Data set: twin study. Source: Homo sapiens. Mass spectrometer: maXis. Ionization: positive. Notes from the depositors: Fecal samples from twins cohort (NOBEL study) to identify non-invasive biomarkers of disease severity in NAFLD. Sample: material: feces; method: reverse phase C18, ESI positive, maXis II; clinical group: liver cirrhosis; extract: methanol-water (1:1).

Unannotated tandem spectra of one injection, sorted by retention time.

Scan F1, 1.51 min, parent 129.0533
**DOMINANT (> 50 %)** 101.0217
**MAJOR (15–50 %)** 119.0355
**MINOR (4–15 %)** 90.9550, 100.0232, 107.9459

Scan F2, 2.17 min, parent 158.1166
**DOMINANT (> 50 %)** 158.1145
**MINOR (4–15 %)** 78.9993, 97.0640, 97.1003, 100.0744, 112.1064, 124.9954, 125.0113, 142.9848, 146.9639, 149.0583

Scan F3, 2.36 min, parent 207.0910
**DOMINANT (> 50 %)** 207.0909
**MAJOR (15–50 %)** 120.0471, 151.0500, 179.0619, 180.0787, 205.0909
**MINOR (4–15 %)** 125.9803, 131.9956, 147.0369, 161.0880, 164.0942, 166.0788, 190.0643, 192.0572

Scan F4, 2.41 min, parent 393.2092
**DOMINANT (> 50 %)** 393.2111
**MINOR (4–15 %)** 86.0971, 129.0986, 136.0773, 166.0886, 193.8888, 213.1251, 225.0578, 225.1027, 277.0654, 280.1467, 370.2764, 373.1778, 391.1983

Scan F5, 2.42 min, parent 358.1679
**DOMINANT (> 50 %)** 358.1697
**MAJOR (15–50 %)** 86.0972, 159.0773, 228.1350
**MINOR (4–15 %)** 125.0519, 127.0669, 135.0910, 162.0742, 183.1036, 214.1427, 229.1016, 232.0928, 270.1302, 339.1446

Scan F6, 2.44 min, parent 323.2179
**DOMINANT (> 50 %)** 323.2187
**MINOR (4–15 %)** 110.0742, 113.0824, 124.0748, 130.1087, 180.1235, 181.0988, 194.1196, 199.1410, 321.2087
**TRACE (≤ 4 %)** 120.0840, 136.0775, 253.1711, 290.1353

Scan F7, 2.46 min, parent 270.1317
**DOMINANT (> 50 %)** 83.0472, 139.1248, 178.0636, 200.0778, 219.0208, 220.0473, 223.1427, 252.1215
**MAJOR (15–50 %)** 86.0975, 138.0698, 190.1123, 201.0143, 211.1051, 255.1361

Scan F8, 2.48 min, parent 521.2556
**DOMINANT (> 50 %)** 521.2552
**MINOR (4–15 %)** 144.0843, 438.1574, 519.2518
**TRACE (≤ 4 %)** 88.0473, 119.0459, 144.1026, 207.1049, 218.1135, 277.1008, 298.0767, 332.0609, 390.1954, 461.1891

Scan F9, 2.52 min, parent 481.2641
**DOMINANT (> 50 %)** 481.2637
**MAJOR (15–50 %)** 129.1045, 171.0729
**MINOR (4–15 %)** 112.0862, 137.0471, 161.0830, 165.0741, 201.1069, 232.0688, 272.0481, 278.0677, 304.1020, 305.1149, 417.0937

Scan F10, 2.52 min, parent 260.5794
**DOMINANT (> 50 %)** 181.9996
**MAJOR (15–50 %)** 165.0642, 174.0658, 183.9975, 208.0389, 221.0503, 234.0802, 243.0696, 252.0768, 253.0767
**MINOR (4–15 %)** 151.0642, 156.0192, 209.0442, 236.0629

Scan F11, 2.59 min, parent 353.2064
**DOMINANT (> 50 %)** 223.0858
**MAJOR (15–50 %)** 208.0634, 209.0813, 210.1132, 224.0882, 351.1888
**MINOR (4–15 %)** 152.0612, 164.0666, 182.0672, 191.0685, 196.0765, 206.0657, 221.0780, 222.0767

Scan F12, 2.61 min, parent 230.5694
**DOMINANT (> 50 %)** 161.0821, 209.0487, 210.0457
**MAJOR (15–50 %)** 118.0379, 122.0575, 141.0118, 148.0412, 156.0193, 159.0237, 176.0953, 184.0160, 187.0987, 222.0550
**MINOR (4–15 %)** 143.0057

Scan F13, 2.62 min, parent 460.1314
**DOMINANT (> 50 %)** 460.1329
**MAJOR (15–50 %)** 275.1081
**MINOR (4–15 %)** 136.0876, 161.0855, 176.0927, 232.0654, 417.0994
**TRACE (≤ 4 %)** 120.0781, 134.0687, 303.1061, 381.1192, 391.0702, 419.0855, 424.1561

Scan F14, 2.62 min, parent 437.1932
**DOMINANT (> 50 %)** 207.0917
**MAJOR (15–50 %)** 180.0816, 190.0655, 205.0750, 208.0944, 235.1001, 334.1626, 437.1965
**MINOR (4–15 %)** 152.0668, 153.0699, 181.0825, 186.0830, 191.0644, 192.0733

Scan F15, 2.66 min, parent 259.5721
**DOMINANT (> 50 %)** 144.0589, 158.0389, 161.0791, 166.0049, 167.9994, 187.0995, 209.0517, 232.0668, 234.0754, 237.0739
**MAJOR (15–50 %)** 131.0544, 210.0441, 213.0534, 238.0641

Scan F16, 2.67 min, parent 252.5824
**DOMINANT (> 50 %)** 166.0058, 234.0807, 244.0779
**MAJOR (15–50 %)** 151.0665, 165.0649, 167.0082, 168.0027, 174.0683, 235.0752, 245.0794
**MINOR (4–15 %)** 88.0748, 141.0061, 210.0440, 251.0701

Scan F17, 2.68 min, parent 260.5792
**DOMINANT (> 50 %)** 237.0737
**MAJOR (15–50 %)** 160.1318, 166.0049, 174.0695, 220.0692, 222.0559, 232.0641, 238.0682
**MINOR (4–15 %)** 122.0581, 185.1405, 185.1608, 209.0455, 210.0452, 235.9983

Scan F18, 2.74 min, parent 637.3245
**DOMINANT (> 50 %)** 343.1648, 344.1730, 637.3255
**MAJOR (15–50 %)** 197.1080, 211.1224, 269.1288, 271.1468, 285.1610, 345.1765
**MINOR (4–15 %)** 196.0972, 209.1037, 225.1382, 256.1173, 284.1507

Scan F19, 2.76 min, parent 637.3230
**DOMINANT (> 50 %)** 343.1676, 344.1715, 637.3278
**MAJOR (15–50 %)** 269.1270, 285.1631, 469.2616
**MINOR (4–15 %)** 120.0817, 197.1075, 225.1414, 271.1458, 283.1481, 286.1590, 287.1385, 345.1697

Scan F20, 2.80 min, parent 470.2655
**DOMINANT (> 50 %)** 345.1783, 470.2653
**MAJOR (15–50 %)** 285.1593
**MINOR (4–15 %)** 83.0821, 194.0806, 198.1112, 225.1412, 257.1287, 261.1011, 269.1306, 283.1467, 289.0948, 344.1752, 346.1849

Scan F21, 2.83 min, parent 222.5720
**DOMINANT (> 50 %)** 201.0513
**MAJOR (15–50 %)** 140.0255, 142.0410, 152.0555, 161.0812, 176.0917, 187.0980, 193.0531, 202.0468
**MINOR (4–15 %)** 106.0648, 118.0410, 138.0557, 144.0400, 214.0623

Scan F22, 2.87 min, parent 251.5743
**DOMINANT (> 50 %)** 187.0966, 229.0711
**MAJOR (15–50 %)** 134.0708, 144.0523, 158.0540, 170.0477, 177.1038, 188.0988, 201.0537, 214.0567, 217.0470, 230.0720
**MINOR (4–15 %)** 161.0771, 164.0659

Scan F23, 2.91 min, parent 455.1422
**DOMINANT (> 50 %)** 207.0913
**MAJOR (15–50 %)** 178.0757, 180.0805, 190.0661, 235.0977
**MINOR (4–15 %)** 152.0603, 153.0717, 191.0716, 192.0693, 205.0755, 206.0831, 208.0927, 219.0544, 236.1003

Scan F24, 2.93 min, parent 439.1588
**DOMINANT (> 50 %)** 207.0899
**MAJOR (15–50 %)** 192.0720, 205.0742, 206.0829, 208.0930
**MINOR (4–15 %)** 153.0664, 165.0703, 178.0720, 180.0776, 190.0627, 196.0793, 223.0844, 377.1304, 419.1381

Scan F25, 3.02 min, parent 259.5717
**DOMINANT (> 50 %)** 127.0079, 144.0567, 145.0721, 150.0124, 158.0554, 187.0917, 194.0431, 202.1095, 214.0566, 229.0759, 230.0692
**MAJOR (15–50 %)** 116.0206, 218.0467, 246.0818

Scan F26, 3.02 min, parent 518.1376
**DOMINANT (> 50 %)** 456.1352
**MAJOR (15–50 %)** 375.0761, 401.1010, 402.0832, 457.1329, 458.1346
**MINOR (4–15 %)** 115.0516, 232.0621, 246.0748, 389.0747, 403.0906, 427.1061, 428.1121, 470.2172

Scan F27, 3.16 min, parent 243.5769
**DOMINANT (> 50 %)** 166.0036
**MAJOR (15–50 %)** 151.0650, 168.0022, 200.0394, 234.0815, 235.0721
**MINOR (4–15 %)** 161.0844, 165.0653, 184.0138, 187.0944, 193.0519, 213.0484, 214.0486, 236.0743

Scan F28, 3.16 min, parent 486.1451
**DOMINANT (> 50 %)** 486.1485
**MAJOR (15–50 %)** 131.0849, 185.1303, 258.0765, 319.1305, 399.0748, 400.0804, 401.0886, 430.3321
**MINOR (4–15 %)** 175.1261, 188.1435, 232.0588, 352.0959, 428.0917

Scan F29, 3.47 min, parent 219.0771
**DOMINANT (> 50 %)** 192.0827, 203.0575
**MAJOR (15–50 %)** 150.0438, 163.0520, 165.0639, 191.0776, 191.1030, 193.0838
**MINOR (4–15 %)** 75.9946, 148.0364, 166.0496, 169.0568, 177.0551, 190.0674

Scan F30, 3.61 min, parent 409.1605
**DOMINANT (> 50 %)** 409.1640
**MINOR (4–15 %)** 110.0946, 123.0630, 132.0195, 165.0981, 198.0195, 201.0973, 218.1108, 238.1043, 281.1169, 284.2444, 319.2382, 330.1571, 358.6920
